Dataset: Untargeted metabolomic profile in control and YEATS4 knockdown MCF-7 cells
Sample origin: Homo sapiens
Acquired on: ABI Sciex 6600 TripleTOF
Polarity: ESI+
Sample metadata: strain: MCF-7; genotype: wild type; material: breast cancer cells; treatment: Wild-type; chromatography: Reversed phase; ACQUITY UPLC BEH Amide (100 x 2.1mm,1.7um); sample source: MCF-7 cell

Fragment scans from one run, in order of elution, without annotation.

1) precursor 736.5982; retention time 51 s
(184.0827; 84),(185.0832; 8),(186.0807; 5),(595.4989; 40),(704.5542; 100),(736.5959; 18)

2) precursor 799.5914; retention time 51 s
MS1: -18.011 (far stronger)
(59.9138; 9),(101.1026; 9),(184.0770; 64),(185.0851; 37),(595.4852; 100),(658.6063; 19),(736.5959; 56),(740.5145; 19),(763.9453; 19),(781.6271; 19)

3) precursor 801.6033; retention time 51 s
(55.0300; 6),(55.9471; 12),(127.1126; 6),(162.9083; 6),(184.0751; 100),(185.0756; 12),(697.3953; 12),(726.5267; 12),(771.5776; 12),(799.6504; 24)

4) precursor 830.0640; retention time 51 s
(86.0947; 5),(113.1162; 5),(132.0493; 5),(156.1458; 5),(184.0808; 100),(185.0756; 5),(206.9101; 5),(771.5425; 16),(801.5750; 31),(821.5648; 11)

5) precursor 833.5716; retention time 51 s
(184.0808; 100),(185.0851; 9),(830.6208; 7)

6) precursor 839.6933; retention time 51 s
(184.0751; 21),(833.6208; 100)

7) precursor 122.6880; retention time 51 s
(53.0415; 8),(78.0370; 33),(80.0536; 100)

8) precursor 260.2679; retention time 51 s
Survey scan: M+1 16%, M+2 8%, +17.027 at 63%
(53.0415; 10),(78.0358; 35),(80.0524; 100),(123.0623; 20)

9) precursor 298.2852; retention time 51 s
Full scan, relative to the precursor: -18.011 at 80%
(55.0551; 100),(56.0502; 75),(67.0563; 50),(81.0716; 50),(82.0680; 75),(86.0596; 50),(93.0742; 50),(94.0707; 50),(95.0903; 50),(280.2767; 75)

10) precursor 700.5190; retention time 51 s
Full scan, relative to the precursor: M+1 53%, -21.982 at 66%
(52.9545; 20),(81.0703; 20),(184.0848; 100),(298.3582; 20),(328.2375; 20),(366.1762; 20),(371.1249; 20),(481.1853; 20),(559.5052; 40),(700.5280; 60)

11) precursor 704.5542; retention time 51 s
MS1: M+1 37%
(184.0810; 100),(704.5547; 55)

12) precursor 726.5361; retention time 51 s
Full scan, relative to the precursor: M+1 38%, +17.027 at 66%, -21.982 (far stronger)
(184.0810; 54),(704.5547; 100),(726.5425; 13)

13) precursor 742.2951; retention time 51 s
(184.0791; 100),(339.2980; 5),(559.5086; 5),(601.5472; 56),(602.9268; 5),(667.4691; 5),(726.5387; 21)

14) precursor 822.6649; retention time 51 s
(117.0511; 5),(127.1523; 5),(149.9119; 5),(184.0791; 100),(340.3032; 10),(601.5541; 33),(681.5981; 10),(742.5664; 27),(804.5507; 10),(805.5596; 10)

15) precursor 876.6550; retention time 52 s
(169.0881; 8),(170.8396; 8),(184.0791; 32),(577.5157; 16),(678.5123; 16),(693.5155; 16),(733.5788; 24),(804.6065; 16),(821.5897; 24),(822.6132; 100)

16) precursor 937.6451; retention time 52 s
(161.8304; 14),(184.0810; 100),(206.2175; 29),(241.1144; 43),(271.1551; 29),(453.5465; 29),(484.1277; 29),(607.4073; 29),(780.2061; 29),(876.6174; 29)

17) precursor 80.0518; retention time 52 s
(43.9572; 17),(44.9749; 17),(51.0272; 17),(53.0353; 20),(53.9377; 17),(55.0207; 17),(55.9492; 17),(57.0361; 17),(77.0791; 20),(80.0511; 100)

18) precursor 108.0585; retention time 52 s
(54.0348; 37),(81.0463; 100),(93.0579; 8)

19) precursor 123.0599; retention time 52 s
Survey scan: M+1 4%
(53.0404; 12),(78.0358; 38),(80.0524; 100),(123.0592; 14)

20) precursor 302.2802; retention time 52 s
(53.0415; 7),(78.0358; 37),(80.0524; 100),(96.0465; 5),(123.0592; 25)

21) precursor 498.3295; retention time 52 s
(86.9261; 10),(123.0561; 10),(147.0760; 10),(150.8063; 10),(176.8112; 10),(190.1886; 10),(199.9470; 10),(261.0478; 10),(285.2418; 10),(376.2814; 100)

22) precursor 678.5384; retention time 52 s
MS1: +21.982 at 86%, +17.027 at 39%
(69.9019; 20),(114.0254; 20),(152.0740; 20),(176.1280; 20),(184.0733; 100),(186.9810; 20),(219.9107; 20),(222.0877; 20),(243.7928; 20),(376.2705; 80)

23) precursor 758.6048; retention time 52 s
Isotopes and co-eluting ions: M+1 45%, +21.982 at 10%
(184.0810; 89),(758.6064; 100)

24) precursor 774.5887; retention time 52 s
(184.0791; 31),(758.6064; 100)

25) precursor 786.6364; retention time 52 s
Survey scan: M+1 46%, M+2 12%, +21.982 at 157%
(184.0791; 54),(786.6375; 100)

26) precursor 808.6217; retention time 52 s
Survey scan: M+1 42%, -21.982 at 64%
(184.0810; 55),(786.6375; 8),(808.6218; 100)

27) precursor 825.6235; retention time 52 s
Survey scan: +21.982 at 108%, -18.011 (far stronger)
(184.0810; 22),(808.6179; 100)

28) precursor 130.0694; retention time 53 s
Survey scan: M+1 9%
(41.0413; 3),(47.0414; 3),(51.0241; 3),(57.0732; 7),(70.0688; 7),(77.0419; 51),(102.0501; 7),(103.0592; 33),(128.0570; 10),(130.0687; 100)

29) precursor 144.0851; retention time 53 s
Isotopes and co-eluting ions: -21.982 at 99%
(41.0395; 20),(42.0286; 10),(43.0183; 30),(56.0490; 10),(57.0360; 10),(77.0395; 20),(103.0620; 20),(113.0339; 20),(115.0555; 40),(144.0829; 100)

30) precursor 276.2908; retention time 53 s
(70.0652; 5),(88.0763; 8),(106.0901; 7),(256.2783; 16),(274.2878; 100),(276.2885; 18)

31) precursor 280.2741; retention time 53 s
(57.0711; 13),(58.0766; 5),(101.0630; 10),(122.0384; 5),(149.0251; 67),(150.0305; 100),(201.0611; 5),(202.0527; 13),(258.2732; 5),(276.2978; 5)

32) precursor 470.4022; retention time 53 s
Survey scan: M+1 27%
(57.0583; 9),(58.0766; 9),(83.0908; 9),(149.0286; 28),(150.0356; 28),(202.0587; 18),(280.1046; 18),(381.3328; 100),(399.3405; 89),(417.3588; 46)

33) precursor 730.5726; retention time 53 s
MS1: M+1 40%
(184.0807; 100),(730.5699; 86)

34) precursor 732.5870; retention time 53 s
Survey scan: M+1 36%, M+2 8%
(184.0807; 100),(730.5699; 10),(732.5845; 97)

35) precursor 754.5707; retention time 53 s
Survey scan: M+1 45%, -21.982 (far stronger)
(184.0807; 43),(732.5807; 100),(754.5734; 24)

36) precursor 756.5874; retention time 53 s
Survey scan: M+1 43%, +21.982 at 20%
(184.0807; 96),(754.5618; 9),(756.5861; 100)

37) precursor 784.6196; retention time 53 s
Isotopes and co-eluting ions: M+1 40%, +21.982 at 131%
(184.0788; 78),(756.5861; 25),(784.6194; 100)

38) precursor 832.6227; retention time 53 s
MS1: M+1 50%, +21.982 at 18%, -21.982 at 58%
(184.0788; 43),(784.6155; 20),(832.6183; 100)

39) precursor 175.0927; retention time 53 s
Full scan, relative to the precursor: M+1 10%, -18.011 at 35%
(44.0531; 15),(60.0030; 8),(72.0722; 8),(103.0592; 15),(104.0488; 15),(118.0688; 23),(128.0507; 15),(130.0719; 51),(132.0508; 100),(158.0710; 15)

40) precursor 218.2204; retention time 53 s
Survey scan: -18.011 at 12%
(41.0413; 25),(43.0543; 50),(70.0652; 100),(88.0776; 50),(93.0619; 50),(130.0687; 50),(144.0846; 100),(145.0833; 50),(200.2091; 75),(218.2172; 100)

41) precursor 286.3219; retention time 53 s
(43.0561; 12),(56.0532; 12),(57.0689; 12),(58.0638; 12),(62.0627; 12),(67.0539; 12),(71.0877; 12),(93.0727; 24),(212.2423; 24),(230.2559; 100)

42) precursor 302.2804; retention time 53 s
(43.0174; 13),(55.0519; 13),(56.0532; 13),(58.0734; 13),(69.0712; 13),(70.0429; 13),(85.0300; 27),(88.0789; 40),(284.2643; 100),(302.2764; 73)

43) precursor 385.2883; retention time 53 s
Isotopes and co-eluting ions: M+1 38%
(43.0561; 33),(55.0560; 33),(67.0539; 33),(79.0557; 100),(81.0727; 33),(91.0541; 100),(93.0727; 67),(107.0869; 100),(302.2813; 100),(385.2922; 67)

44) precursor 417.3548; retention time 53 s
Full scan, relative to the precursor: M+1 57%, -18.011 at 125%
(71.0865; 100),(81.0753; 50),(123.0621; 50),(140.9323; 50),(165.1094; 50),(197.8735; 50),(213.1708; 100),(233.1373; 50),(253.2008; 50),(263.2386; 50)

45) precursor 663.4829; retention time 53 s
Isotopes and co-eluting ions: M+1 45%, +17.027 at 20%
(99.0961; 13),(109.1003; 13),(115.0314; 13),(119.8945; 13),(141.9987; 13),(157.8644; 13),(184.0750; 26),(495.2885; 26),(551.3500; 78),(607.4237; 100)

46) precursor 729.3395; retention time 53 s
(184.0769; 100),(185.0812; 5),(718.5629; 93)

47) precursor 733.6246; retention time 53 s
(184.0807; 100),(185.0831; 10)

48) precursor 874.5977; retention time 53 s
(184.0807; 47),(733.5967; 100)

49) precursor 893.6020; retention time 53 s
(80.8969; 12),(155.0325; 12),(189.2224; 12),(239.9893; 12),(249.7687; 12),(285.8493; 12),(335.2635; 12),(768.0872; 23),(819.6077; 23),(893.6120; 100)

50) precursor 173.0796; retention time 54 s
(55.0560; 25),(69.0491; 25),(72.0293; 25),(76.0240; 25),(91.0581; 50),(118.0688; 100),(128.0570; 50),(145.0783; 50),(156.0509; 50),(171.0544; 75)

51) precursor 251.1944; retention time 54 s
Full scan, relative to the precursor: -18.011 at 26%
(59.0500; 97),(95.0641; 15),(101.0644; 15),(117.0920; 15),(129.1056; 15),(133.0962; 15),(149.0303; 29),(173.0785; 29),(196.9731; 44),(223.9806; 100)

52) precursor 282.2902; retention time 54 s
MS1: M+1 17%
(43.0552; 67),(55.0581; 67),(56.0522; 100),(57.0700; 100),(59.0554; 67),(69.0724; 100),(79.0558; 67),(81.0740; 100),(82.0704; 67),(264.2703; 100)

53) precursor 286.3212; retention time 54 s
(44.0513; 6),(62.0627; 7),(69.0759; 6),(71.0901; 6),(212.2485; 21),(230.2516; 100),(286.3176; 28)

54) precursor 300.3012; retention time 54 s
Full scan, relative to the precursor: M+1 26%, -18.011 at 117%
(56.0490; 69),(57.0700; 22),(67.0550; 45),(69.0701; 33),(71.0865; 24),(83.0883; 42),(95.0874; 29),(252.2737; 60),(264.2817; 51),(282.2892; 100)

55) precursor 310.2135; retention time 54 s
(57.0711; 75),(59.0500; 50),(67.0550; 75),(83.0883; 75),(87.0466; 50),(88.0407; 50),(99.0822; 50),(101.0616; 100),(111.0836; 50),(236.1340; 100)

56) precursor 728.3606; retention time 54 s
(184.0769; 100)

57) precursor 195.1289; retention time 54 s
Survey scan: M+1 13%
(40.9631; 8),(45.0342; 100),(61.9675; 8),(63.9726; 8),(65.0381; 8),(66.0370; 8),(68.0670; 8),(89.0643; 18),(95.0819; 9),(97.0406; 9)

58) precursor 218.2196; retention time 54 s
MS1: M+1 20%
(41.0386; 30),(43.0543; 30),(70.0676; 100),(71.0901; 45),(88.0776; 80),(101.0249; 30),(106.0901; 45),(144.0846; 45),(145.0817; 60),(218.2193; 60)

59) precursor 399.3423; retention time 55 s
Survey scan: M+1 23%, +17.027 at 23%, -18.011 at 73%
(85.0987; 40),(111.0466; 60),(129.0577; 60),(131.0386; 20),(132.9600; 20),(145.1003; 40),(218.2193; 40),(307.2618; 40),(381.3246; 100),(399.3378; 40)

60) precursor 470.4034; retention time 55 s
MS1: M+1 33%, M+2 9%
(69.0701; 4),(109.1032; 4),(135.1159; 4),(159.1171; 4),(201.1728; 4),(255.2220; 6),(363.3145; 8),(381.3274; 100),(399.3491; 45),(417.3445; 23)

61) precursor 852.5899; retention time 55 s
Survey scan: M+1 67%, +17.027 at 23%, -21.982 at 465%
(184.0788; 62),(381.3246; 13),(399.3462; 7),(417.3531; 10),(519.7637; 7),(599.1464; 7),(630.4780; 7),(711.5543; 7),(835.5611; 10),(852.5789; 100)

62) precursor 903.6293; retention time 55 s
(115.0857; 17),(118.8566; 17),(129.8540; 17),(184.0807; 33),(307.2495; 33),(459.8770; 33),(677.4831; 33),(848.6194; 33),(852.5912; 50),(903.6220; 100)

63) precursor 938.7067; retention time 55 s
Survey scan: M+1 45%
(60.0194; 5),(89.9631; 5),(91.0179; 5),(93.0564; 5),(100.8554; 5),(125.0893; 5),(184.0769; 26),(903.6093; 10),(920.6164; 15),(938.7033; 100)

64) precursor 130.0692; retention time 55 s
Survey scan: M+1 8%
(41.0414; 4),(42.0377; 2),(44.9221; 2),(53.0384; 2),(57.0711; 4),(64.0570; 2),(77.0396; 16),(103.0564; 14),(128.0540; 4),(130.0704; 100)

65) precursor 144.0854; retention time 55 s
(44.0513; 7),(55.0582; 7),(57.0605; 7),(103.0593; 22),(112.0248; 15),(113.0311; 15),(115.0602; 15),(130.0720; 15),(142.0692; 15),(144.0847; 100)

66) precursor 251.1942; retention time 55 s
(41.0369; 16),(59.0511; 64),(73.0287; 16),(101.0349; 16),(121.0794; 16),(149.0270; 64),(183.8102; 16),(196.9713; 85),(205.1129; 16),(223.9828; 100)

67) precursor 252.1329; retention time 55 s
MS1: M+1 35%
(43.0239; 16),(59.0500; 16),(74.9459; 8),(84.0841; 8),(97.8926; 8),(101.0617; 100),(107.0870; 8),(122.0618; 8),(129.0642; 8),(196.0630; 58)

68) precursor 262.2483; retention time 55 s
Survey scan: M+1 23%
(45.0343; 20),(57.0733; 20),(70.0677; 20),(88.0790; 60),(91.0528; 20),(102.0772; 20),(143.0878; 40),(200.2054; 100),(234.0892; 40),(262.2502; 60)

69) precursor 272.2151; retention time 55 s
(55.0550; 20),(58.0671; 20),(62.0616; 20),(67.0539; 20),(71.0889; 20),(75.0286; 100),(79.0371; 20),(81.0728; 20),(224.2416; 40),(254.2510; 60)

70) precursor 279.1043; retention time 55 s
(57.0701; 14),(149.0270; 100),(201.0534; 11),(279.1038; 13)

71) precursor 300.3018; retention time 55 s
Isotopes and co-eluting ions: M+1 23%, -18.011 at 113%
(56.0501; 28),(57.0711; 23),(67.0574; 23),(69.0725; 26),(83.0896; 32),(97.1016; 23),(149.0253; 83),(252.2783; 67),(264.2796; 38),(282.2918; 100)

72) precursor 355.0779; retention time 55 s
(85.1065; 13),(95.0861; 13),(107.0303; 25),(141.0759; 25),(153.0095; 13),(261.0249; 94),(264.2705; 25),(273.0954; 25),(282.2895; 75),(355.0767; 100)

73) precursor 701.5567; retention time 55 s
(90.9456; 25),(105.0606; 25),(117.0936; 25),(178.9254; 25),(184.0847; 50),(237.9582; 25),(261.0295; 100),(275.0940; 25),(284.2195; 25),(446.6559; 50)

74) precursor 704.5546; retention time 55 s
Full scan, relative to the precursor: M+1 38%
(184.0809; 100),(704.5544; 70)

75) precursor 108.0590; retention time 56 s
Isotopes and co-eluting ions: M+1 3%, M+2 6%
(54.0358; 13),(81.0475; 100),(93.0606; 6)

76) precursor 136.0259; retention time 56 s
(65.0144; 5),(67.0298; 11),(81.0475; 4),(92.0277; 17),(94.0406; 10),(109.0138; 12),(119.0391; 100)

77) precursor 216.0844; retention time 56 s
(86.1039; 14),(91.0099; 14),(92.0263; 28),(94.0420; 28),(99.0473; 14),(100.0779; 28),(109.0153; 14),(119.0345; 100),(136.0700; 41),(216.0844; 28)

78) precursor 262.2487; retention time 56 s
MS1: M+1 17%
(41.0414; 20),(69.0666; 20),(88.0777; 40),(91.0368; 20),(95.0628; 20),(99.8686; 20),(129.8766; 40),(142.1614; 40),(200.2073; 100),(262.2479; 40)

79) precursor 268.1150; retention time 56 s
(59.0500; 12),(73.0311; 12),(77.1049; 6),(88.0790; 6),(98.9885; 6),(119.0345; 6),(135.0719; 6),(136.0618; 100),(200.2073; 12),(223.9912; 12)

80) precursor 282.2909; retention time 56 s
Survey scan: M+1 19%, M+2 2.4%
(56.0501; 67),(57.0754; 67),(59.0522; 100),(93.0728; 67),(95.0861; 67),(107.0899; 67),(136.0618; 67),(151.0393; 67),(223.9891; 67),(264.2751; 67)

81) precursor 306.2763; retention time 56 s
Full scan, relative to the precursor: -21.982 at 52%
(73.0707; 100),(88.0803; 50),(113.0355; 50),(132.1010; 50),(157.1890; 50),(163.1668; 50),(174.0433; 50),(186.1325; 50),(200.2034; 50),(288.1304; 100)

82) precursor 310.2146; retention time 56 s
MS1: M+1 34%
(43.0193; 14),(55.0509; 14),(91.0542; 28),(101.0617; 43),(150.0633; 43),(158.0977; 28),(190.1381; 28),(194.1217; 28),(292.2025; 28),(310.2155; 100)

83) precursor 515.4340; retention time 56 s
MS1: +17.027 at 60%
(47.9548; 20),(55.0227; 20),(57.0701; 20),(115.0240; 20),(143.0172; 100),(180.2248; 20),(194.1530; 20),(304.7692; 20),(310.2179; 60),(329.2260; 20)

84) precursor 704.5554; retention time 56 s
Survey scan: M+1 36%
(184.0789; 100),(704.5581; 65)

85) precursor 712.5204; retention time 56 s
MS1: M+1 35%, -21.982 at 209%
(184.0809; 58),(571.4825; 4),(704.5507; 100)

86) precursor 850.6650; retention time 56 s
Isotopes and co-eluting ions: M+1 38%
(147.8712; 25),(169.1136; 50),(184.0809; 100),(348.1591; 25),(361.2418; 25),(364.0679; 25),(392.2978; 50),(495.4611; 50),(571.4959; 50),(832.6353; 75)

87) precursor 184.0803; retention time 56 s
(55.9365; 33),(56.0501; 33),(83.0613; 33),(85.9135; 33),(86.1025; 33),(97.0420; 33),(98.9856; 33),(124.9998; 100),(129.0753; 100),(169.1079; 67)

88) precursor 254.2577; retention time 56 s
(59.0489; 50),(70.0653; 50),(87.0453; 50),(89.0550; 50),(120.9881; 50),(123.0808; 50),(136.0781; 50),(144.8109; 50),(220.1460; 100),(236.1080; 100)

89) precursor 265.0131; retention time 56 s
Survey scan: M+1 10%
(82.0564; 4),(122.0772; 4),(123.0793; 7),(144.0475; 4),(149.0869; 13),(177.0746; 4),(196.9750; 44),(223.9847; 100),(238.0057; 4),(251.9880; 9)

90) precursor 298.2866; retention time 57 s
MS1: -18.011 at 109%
(55.0550; 33),(56.0543; 33),(67.0539; 59),(69.0736; 33),(79.0545; 25),(81.0715; 56),(95.0888; 71),(136.0650; 100),(262.2659; 45),(280.2763; 93)

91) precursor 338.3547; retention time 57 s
(43.0174; 40),(83.0908; 40),(95.0860; 40),(97.1098; 40),(101.0588; 100),(123.1214; 40),(128.1127; 40),(194.7702; 40),(298.3651; 60),(304.0089; 40)

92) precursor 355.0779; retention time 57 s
(87.0492; 9),(105.0735; 9),(141.0775; 9),(153.0041; 13),(181.0747; 9),(245.1021; 13),(261.0315; 100),(273.0974; 13),(274.1110; 13),(355.0790; 54)

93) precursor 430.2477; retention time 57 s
(44.0457; 10),(45.0248; 10),(48.0316; 10),(104.0732; 19),(143.0894; 19),(175.1108; 29),(184.0788; 19),(185.0984; 100),(228.1453; 19),(256.1366; 48)

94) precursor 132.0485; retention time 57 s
(41.0395; 50),(44.0522; 50),(56.0469; 100),(57.0583; 50),(62.9281; 50),(69.0771; 50),(77.0432; 50),(86.1025; 100),(88.9993; 50),(132.0476; 100)

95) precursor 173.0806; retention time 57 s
(64.9293; 17),(71.0604; 17),(76.0227; 17),(91.0581; 17),(103.0392; 17),(118.0688; 100),(128.0570; 17),(130.0703; 17),(145.0749; 17),(146.0651; 17)

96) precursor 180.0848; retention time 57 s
(41.0386; 15),(45.0342; 68),(57.0743; 15),(62.9304; 15),(77.0419; 15),(79.0457; 15),(89.0629; 15),(107.0520; 100),(123.0590; 30),(180.0870; 45)

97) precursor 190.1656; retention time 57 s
(41.0404; 50),(56.0532; 50),(67.9928; 50),(75.9762; 50),(91.0689; 50),(93.9125; 50),(106.0640; 50),(107.0491; 50),(117.0631; 50),(180.0870; 100)

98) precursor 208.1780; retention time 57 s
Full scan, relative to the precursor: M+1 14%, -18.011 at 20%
(57.0339; 10),(59.0499; 14),(69.0724; 10),(91.0541; 78),(105.0720; 10),(117.0737; 10),(120.0839; 10),(190.1689; 14),(193.1535; 19),(208.1774; 100)

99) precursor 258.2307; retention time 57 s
(45.0314; 33),(61.0296; 33),(67.0309; 33),(83.0639; 33),(131.0885; 67),(201.0930; 67),(207.0333; 67),(208.1754; 67),(223.9826; 100),(251.0987; 67)

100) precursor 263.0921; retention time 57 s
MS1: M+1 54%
(55.0529; 25),(59.0510; 25),(67.0585; 25),(70.0664; 25),(71.0533; 25),(97.0710; 25),(109.0313; 25),(201.2126; 50),(235.0899; 50),(263.0950; 100)

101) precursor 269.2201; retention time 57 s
(59.0499; 50),(62.9125; 50),(71.0510; 100),(109.1076; 50),(119.0543; 50),(121.1071; 50),(125.0092; 50),(136.0699; 50),(137.0602; 50),(241.0747; 100)

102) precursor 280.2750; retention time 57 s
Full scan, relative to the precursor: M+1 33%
(57.0711; 17),(58.0745; 5),(101.0602; 5),(121.0314; 5),(149.0269; 100),(150.0305; 78),(201.0512; 7),(202.0608; 10)

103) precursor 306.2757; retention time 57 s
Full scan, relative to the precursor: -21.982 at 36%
(55.0540; 67),(73.0659; 100),(127.0444; 67),(149.0269; 100),(150.0322; 67),(171.1481; 67),(200.2052; 67),(204.1678; 67),(244.2359; 67),(280.2834; 67)

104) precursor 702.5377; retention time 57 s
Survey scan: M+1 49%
(184.0769; 100),(561.5107; 10),(702.5333; 51)

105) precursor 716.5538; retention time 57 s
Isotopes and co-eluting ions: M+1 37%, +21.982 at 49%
(184.0788; 60),(575.5240; 100),(702.5296; 11),(716.5640; 36)

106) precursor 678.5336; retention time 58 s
(133.0881; 10),(177.1176; 10),(184.0807; 100),(196.0078; 10),(221.8738; 10),(222.7875; 10),(224.8184; 10),(226.1564; 10),(226.9644; 10),(678.5259; 70)

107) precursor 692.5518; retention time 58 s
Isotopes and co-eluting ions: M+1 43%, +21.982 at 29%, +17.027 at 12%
(184.0788; 100),(549.5037; 4),(692.5526; 65)

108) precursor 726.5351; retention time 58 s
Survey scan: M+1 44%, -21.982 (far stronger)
(86.0999; 4),(184.0788; 58),(543.4489; 6),(585.5062; 5),(667.4537; 26),(718.5743; 95),(726.5302; 100)

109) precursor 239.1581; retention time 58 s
(45.0342; 100),(89.0630; 87),(91.0394; 10),(91.9481; 10),(92.9074; 10),(119.0850; 19),(127.0602; 19),(183.0829; 19),(199.0733; 19),(224.1446; 29)

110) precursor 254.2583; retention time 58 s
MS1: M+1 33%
(43.0183; 50),(45.0361; 50),(57.0350; 50),(59.0521; 50),(67.0585; 50),(73.0298; 100),(82.0259; 50),(87.0505; 100),(138.1698; 100),(220.1418; 100)

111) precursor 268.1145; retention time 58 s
(59.0489; 12),(67.0550; 9),(73.0322; 6),(81.0234; 9),(87.0453; 9),(93.0714; 6),(98.9857; 9),(136.0650; 100),(206.0215; 6),(238.2594; 9)

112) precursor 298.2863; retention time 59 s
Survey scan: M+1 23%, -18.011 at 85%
(56.0511; 90),(67.0574; 31),(69.0713; 39),(81.0715; 39),(83.0870; 39),(95.0860; 39),(136.0667; 70),(250.2665; 39),(262.2659; 39),(280.2716; 100)

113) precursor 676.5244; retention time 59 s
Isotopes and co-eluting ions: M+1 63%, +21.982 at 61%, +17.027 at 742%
(130.0703; 8),(139.1130; 8),(139.9380; 8),(184.0788; 100),(256.2986; 17),(280.2787; 25),(314.2979; 17),(357.2167; 17),(451.9401; 17),(535.5007; 25)

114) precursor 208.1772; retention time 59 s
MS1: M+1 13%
(59.0510; 10),(91.0595; 69),(117.0723; 15),(120.0870; 15),(162.9872; 10),(178.1291; 10),(190.1651; 10),(192.1451; 15),(193.1555; 25),(208.1774; 100)

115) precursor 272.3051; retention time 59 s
(57.0732; 34),(75.0310; 51),(91.0528; 34),(93.0714; 34),(104.1091; 34),(169.9717; 34),(192.1470; 34),(208.1693; 85),(212.2465; 51),(272.3061; 100)

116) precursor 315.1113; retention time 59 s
(59.0532; 25),(70.0712; 25),(71.0676; 25),(72.0424; 25),(159.0940; 50),(234.1191; 50),(271.1201; 75),(297.0945; 50),(297.3126; 50),(315.1107; 100)

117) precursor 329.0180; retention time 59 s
(98.9871; 100)

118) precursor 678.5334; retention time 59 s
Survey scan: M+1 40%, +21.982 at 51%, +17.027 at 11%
(125.0014; 6),(184.0788; 100),(190.9508; 6),(317.6655; 6),(537.5059; 6),(678.5370; 40)
